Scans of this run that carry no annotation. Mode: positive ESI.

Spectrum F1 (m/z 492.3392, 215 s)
83.0536 45
95.0311 260
111.0526 69
113.0434 466
114.0462 28
127.0060 25
157.0634 58
184.0522 50
185.0775 43
251.1232 205
252.1249 23
387.2560 29
389.2712 999
390.2745 324
391.2844 117
405.2654 25
448.3478 784
449.3515 275
450.3596 105

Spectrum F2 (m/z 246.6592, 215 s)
81.0390 50
83.0540 69
91.0237 60
93.0411 68
95.0310 233
95.0561 55
97.0115 111
105.0420 151
107.0573 34
119.0582 92
121.0134 411
133.0762 50
134.0715 103
139.0255 814
140.0291 42
147.0922 33
154.1112 43
161.1093 65
177.0793 35
198.1042 999
199.1049 99
243.1702 79

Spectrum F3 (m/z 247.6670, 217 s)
69.0376 33
79.0233 33
81.0392 48
93.0402 72
95.0310 335
95.0564 73
97.0107 124
97.0360 42
97.0719 47
105.0419 60
121.0130 384
121.0744 100
134.0713 38
139.0256 802
139.0870 68
140.0287 50
149.0828 37
154.1103 74
191.1329 48
198.1041 999
199.1071 84
208.1625 60

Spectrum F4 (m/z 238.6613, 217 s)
60.0494 84
93.0409 112
95.0304 584
95.0556 111
97.0108 99
107.0588 72
121.0136 279
121.0492 91
121.0733 84
136.0506 72
139.0259 999
149.0831 108
152.9949 92
176.9814 85
182.0634 154
185.9863 178
191.1336 151
194.9925 666
198.1039 857
199.1099 109
203.9979 208
208.1664 117

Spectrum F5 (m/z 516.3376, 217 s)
154.1111 80
185.0777 28
189.1173 40
291.2054 48
319.2134 62
413.2699 238
414.2754 61
416.2294 294
417.2324 62
429.2654 999
430.2686 278
431.2732 39
475.3044 128
476.3084 29
516.3357 150

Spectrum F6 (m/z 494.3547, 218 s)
95.0311 172
113.0435 457
114.0470 27
139.0856 31
184.0529 43
185.0782 25
279.1573 93
391.2876 999
392.2911 305
393.2945 33
435.2833 20
450.3630 794
451.3655 266
452.3716 41
479.2772 21

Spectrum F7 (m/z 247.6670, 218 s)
81.0414 32
83.0182 32
93.0401 64
95.0314 234
95.0555 46
97.0102 105
97.0709 31
105.0424 44
107.0570 52
113.0701 31
121.0133 361
121.0747 56
125.0691 33
139.0254 734
139.0865 50
140.0283 41
149.0812 34
154.1101 100
168.0371 30
198.1039 999
199.1088 72
245.1870 30

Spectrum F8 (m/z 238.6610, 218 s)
83.0171 67
95.0318 84
97.0100 95
105.0423 66
109.0726 91
117.0462 76
130.0398 86
130.9752 69
139.0261 172
143.0493 89
144.0562 909
145.0563 118
147.0509 64
155.0389 107
172.0667 60
173.0724 321
185.9891 88
194.9937 274
198.1030 157
203.9994 132
230.1469 999
231.1507 154

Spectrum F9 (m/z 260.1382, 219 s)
95.0570 195
105.0409 141
107.0216 146
125.9989 622
127.0067 999
150.1030 144
156.0907 152
157.0649 184
170.0522 479
170.9989 251
176.1218 680
177.1080 155
185.0783 702
186.0849 699
188.0751 704
188.1221 140
198.1046 188
229.0702 163
230.0766 300
234.1321 376
237.1278 170
254.1497 277

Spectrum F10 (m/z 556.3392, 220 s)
125.9985 36
127.0066 391
141.0239 61
159.0353 31
184.0530 68
185.0776 922
186.0838 248
187.0782 31
198.1041 40
230.0783 34
249.1259 51
335.1681 32
417.2479 31
435.2605 136
436.2655 40
451.2562 76
453.2716 84
494.3373 44
510.3334 51
512.3478 999
513.3519 328
514.3488 94

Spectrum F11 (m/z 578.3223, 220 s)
148.9907 53
164.9873 58
185.0773 25
207.0607 33
333.2288 21
349.2251 173
350.2261 51
475.2549 329
476.2583 109
477.2542 28
489.2353 27
491.2506 999
492.2526 305
493.2508 77
578.3229 128

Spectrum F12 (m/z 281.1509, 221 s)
81.0388 53
91.0256 44
95.0562 53
99.9921 51
109.0736 85
124.9901 68
125.9989 48
127.0066 999
128.0098 80
129.0043 40
133.0758 51
139.0067 50
141.0232 60
145.0514 65
167.0047 79
181.0567 61
182.0632 197
185.0163 74
185.0796 89
186.0850 470
230.0787 125
281.1504 145

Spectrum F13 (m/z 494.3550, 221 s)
95.0312 219
113.0436 317
114.0468 21
251.1235 131
252.1266 23
391.2874 999
392.2910 296
393.2940 40
407.2831 28
450.3632 736
451.3663 243
452.3690 31

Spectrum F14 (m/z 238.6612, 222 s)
69.0363 44
79.0226 41
93.0410 49
95.0315 534
95.0571 46
97.0103 212
121.0127 400
122.0152 46
132.0573 61
134.0583 44
139.0257 999
154.1092 60
163.0999 257
167.1204 74
177.1175 433
178.1217 122
194.9962 59
198.1039 809
199.1065 84
219.1666 44
222.1760 163
236.1948 229

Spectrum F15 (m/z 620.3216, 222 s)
179.0270 102
185.0773 88
186.0845 66
277.2020 258
289.9277 67
295.2138 811
296.2165 191
308.0775 94
331.9423 102
351.9485 65
353.9474 48
393.9617 231
413.9708 137
415.9656 130
455.9841 159
457.9774 81
475.9872 186
477.9825 380
478.9824 49
540.0031 999
541.0070 91
558.0154 390

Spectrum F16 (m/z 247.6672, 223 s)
60.0464 37
69.0371 63
83.0544 146
93.0149 47
93.0397 68
95.0310 293
95.0561 31
97.0104 172
107.0580 30
109.0732 29
111.0526 37
121.0130 508
139.0256 999
140.0291 63
154.1097 64
163.1004 124
177.1169 195
198.1041 863
199.1069 75
219.1689 30
222.1786 54
236.1956 146

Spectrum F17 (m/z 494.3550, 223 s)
83.0544 21
95.0312 258
113.0439 317
121.0747 20
127.0069 22
145.0508 35
184.0536 57
185.0784 63
186.0844 20
229.1268 21
251.1234 132
285.1463 29
391.2871 999
392.2902 343
393.2944 37
407.2813 50
450.3634 674
451.3667 237
452.3682 46

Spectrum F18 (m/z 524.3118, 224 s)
125.9985 61
127.0066 216
145.0189 334
185.0777 999
186.0826 222
187.0751 47
221.0925 46
277.2018 197
295.2143 274
296.2177 62
419.2282 54
421.2449 899
421.2962 56
422.2481 264
423.2466 73
437.2404 47
478.3044 84
480.3204 735
480.3741 84
481.3236 246
482.3219 69
524.3093 37

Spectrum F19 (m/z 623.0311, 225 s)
185.0772 53
331.9437 85
351.9489 70
393.9628 171
413.9700 120
415.9677 121
455.9807 160
457.9794 57
475.9874 159
477.9835 310
540.0035 839
541.0046 113
558.0153 271
623.0315 999

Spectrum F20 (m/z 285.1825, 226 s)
128.0236 21
145.0519 308
146.0362 21
146.0549 26
157.0529 179
169.0541 52
171.0697 30
241.1535 999
242.1569 142
285.1820 56

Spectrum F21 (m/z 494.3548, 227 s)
95.0311 249
96.0340 20
113.0441 32
141.1030 35
185.0779 23
391.2874 999
392.2912 292
393.2946 31
407.2817 33
450.3633 580
451.3663 196
452.3686 24
479.2788 22

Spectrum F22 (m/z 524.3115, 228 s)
95.0312 45
127.0066 191
145.0189 181
184.0697 86
185.0770 85
186.0849 121
230.0788 76
281.1175 56
291.1035 36
293.1974 62
309.1151 51
419.2281 54
419.2837 168
420.2856 49
421.2451 790
422.2490 235
423.2486 59
478.3055 72
478.3601 136
480.3207 999
481.3246 332
482.3235 89

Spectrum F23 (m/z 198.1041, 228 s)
68.0151 59
83.0300 45
93.0145 343
95.0314 436
97.0102 406
108.0615 46
111.0262 48
121.0137 999
139.0260 112
169.0756 43
176.9583 55

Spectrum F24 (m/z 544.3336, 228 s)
127.0068 32
184.0528 319
185.0771 84
186.0842 46
317.1989 31
369.1853 31
441.2140 33
441.2636 51
443.2284 389
444.2308 90
457.2107 103
457.2624 698
458.2670 206
459.2237 999
460.2274 207
461.2231 53
470.2947 236
471.2982 89
498.3310 59
502.3044 55
509.2996 32
544.3311 80

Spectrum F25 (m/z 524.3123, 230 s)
127.0065 159
145.0191 179
184.0694 50
185.0771 45
186.0854 127
230.0784 86
263.1072 27
281.1188 51
291.1038 31
293.1974 37
309.1146 51
403.2343 33
419.2299 35
421.2451 767
422.2480 229
423.2451 59
437.2420 24
478.3048 38
480.3205 999
481.3240 336
482.3233 80
524.3130 33

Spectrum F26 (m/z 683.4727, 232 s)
184.0524 20
185.0768 42
186.0838 44
351.2039 172
352.2034 34
353.2193 999
354.2233 213
355.2270 37
622.0287 38
636.3879 22
640.3825 47
666.3539 20

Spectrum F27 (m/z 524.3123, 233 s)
127.0067 329
128.0092 30
145.0189 222
184.0690 44
185.0772 229
186.0842 87
419.2303 36
421.2442 308
422.2479 104
423.2450 23
480.3207 999
481.3236 329
482.3209 97
524.3112 37

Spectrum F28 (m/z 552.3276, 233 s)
86.0670 24
104.0786 217
124.9738 35
127.0069 42
184.0527 999
185.0562 72
185.0787 79
186.0850 28
258.0958 33
421.2426 46
451.2560 46
452.2355 36
510.3339 29
512.3469 114
534.3167 71
550.2937 22
552.3257 126

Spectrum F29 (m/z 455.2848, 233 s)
105.0418 15
127.0071 18
145.0523 135
157.0536 15
184.0522 37
185.0779 48
186.0858 17
196.0787 17
213.1194 82
239.1334 12
243.1337 78
244.1346 21
257.1491 326
258.1533 64
265.1541 49
335.1660 32
353.1766 130
354.1816 29
437.2691 15
439.2851 20
453.2699 121
455.2848 999

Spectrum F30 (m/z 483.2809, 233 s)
127.0072 31
145.0536 39
184.0518 38
185.0779 92
186.0860 41
195.0731 75
196.0807 55
197.0847 27
251.1042 33
335.1636 33
353.1765 135
354.1808 30
380.2068 38
421.2459 24
433.2426 87
434.2479 40
451.2529 999
452.2577 312
453.2581 57
480.3198 63
481.2924 90
483.2858 28

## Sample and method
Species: Leucopaxillus albissimus
MS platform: impact HD
Study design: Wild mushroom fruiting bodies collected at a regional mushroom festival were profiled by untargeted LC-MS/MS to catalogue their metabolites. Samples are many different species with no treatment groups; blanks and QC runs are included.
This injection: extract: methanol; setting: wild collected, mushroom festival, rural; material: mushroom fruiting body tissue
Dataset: Mount Pisgah Mushrooms 2019 Samples
